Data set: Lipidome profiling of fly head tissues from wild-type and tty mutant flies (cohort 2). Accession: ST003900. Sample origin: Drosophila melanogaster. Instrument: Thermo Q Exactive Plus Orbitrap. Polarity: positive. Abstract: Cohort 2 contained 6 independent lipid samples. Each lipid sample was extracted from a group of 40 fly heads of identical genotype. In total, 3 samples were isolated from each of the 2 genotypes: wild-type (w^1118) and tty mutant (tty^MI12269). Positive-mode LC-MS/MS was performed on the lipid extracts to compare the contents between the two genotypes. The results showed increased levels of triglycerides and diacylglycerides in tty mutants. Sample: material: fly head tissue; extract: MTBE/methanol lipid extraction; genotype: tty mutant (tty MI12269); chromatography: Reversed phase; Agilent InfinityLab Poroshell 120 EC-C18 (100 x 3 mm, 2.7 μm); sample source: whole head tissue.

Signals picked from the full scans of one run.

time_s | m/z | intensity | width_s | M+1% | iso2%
1053 | 703.578 | 1.3e5 | 10 | 50 | -
1055 | 864.837 | 3.2e5 | 12 | 70 | -
1055 | 710.681 | 2.1e5 | 12 | - | -
1057 | 332.149 | 2.0e5 | 314 | - | -
1058 | 972.895 | 1.5e5 | 15 | - | -
1058 | 548.504 | 1.5e5 | 292 | - | -
1059 | 447.347 | 1.5e5 | 313 | - | -
1059 | 890.853 | 6.6e5 | 11 | 63 | 25
1059 | 1127.061 | 1.7e5 | 11 | 91 | 44
1060 | 698.671 | 5.7e5 | 11 | 19 | -
1060 | 895.808 | 1.9e5 | 13 | - | -
1062 | 315.122 | 2.0e5 | 313 | - | -
1062 | 717.594 | 1.9e5 | 13 | 66 | -
1062 | 724.696 | 3.6e5 | 11 | 52 | 15
1063 | 343.154 | 3.7e5 | 316 | - | -
1063 | 916.869 | 2.5e5 | 12 | 70 | 27
1065 | 939.835 | 2.5e5 | 12 | 73 | 30
1066 | 934.879 | 1.2e6 | 12 | 67 | 23
1067 | 965.850 | 5.5e5 | 12 | 66 | 26
1067 | 430.888 | 1.7e5 | 280 | - | -
1067 | 1030.973 | 1.6e5 | 11 | - | -
1068 | 689.621 | 1.8e5 | 12 | 53 | -
1068 | 385.383 | 1.7e5 | 10 | 30 | -
1070 | 986.910 | 9.7e5 | 12 | 75 | 28
1071 | 991.866 | 3.0e5 | 12 | 65 | 25
1072 | 1013.930 | 2.2e5 | 13 | - | -
1073 | 1012.926 | 3.1e5 | 13 | - | -
1075 | 406.280 | 2.9e5 | 307 | - | -
1075 | 432.885 | 1.4e5 | 300 | - | -
1078 | 703.636 | 1.9e5 | 11 | 59 | 16
1080 | 948.895 | 1.5e5 | 13 | 76 | 28
1082 | 974.911 | 1.7e5 | 15 | 67 | -
1086 | 918.884 | 1.9e5 | 11 | 65 | 22
1092 | 1195.124 | 7.5e5 | 11 | 89 | -
1093 | 962.911 | 3.1e5 | 12 | 74 | -
1093 | 1197.131 | 2.9e5 | 12 | - | -
1095 | 988.926 | 4.9e5 | 13 | 74 | -
1096 | 993.882 | 1.6e5 | 14 | 71 | 29
1097 | 1014.942 | 3.6e5 | 13 | 83 | -
1118 | 368.070 | 1.4e5 | 232 | - | -
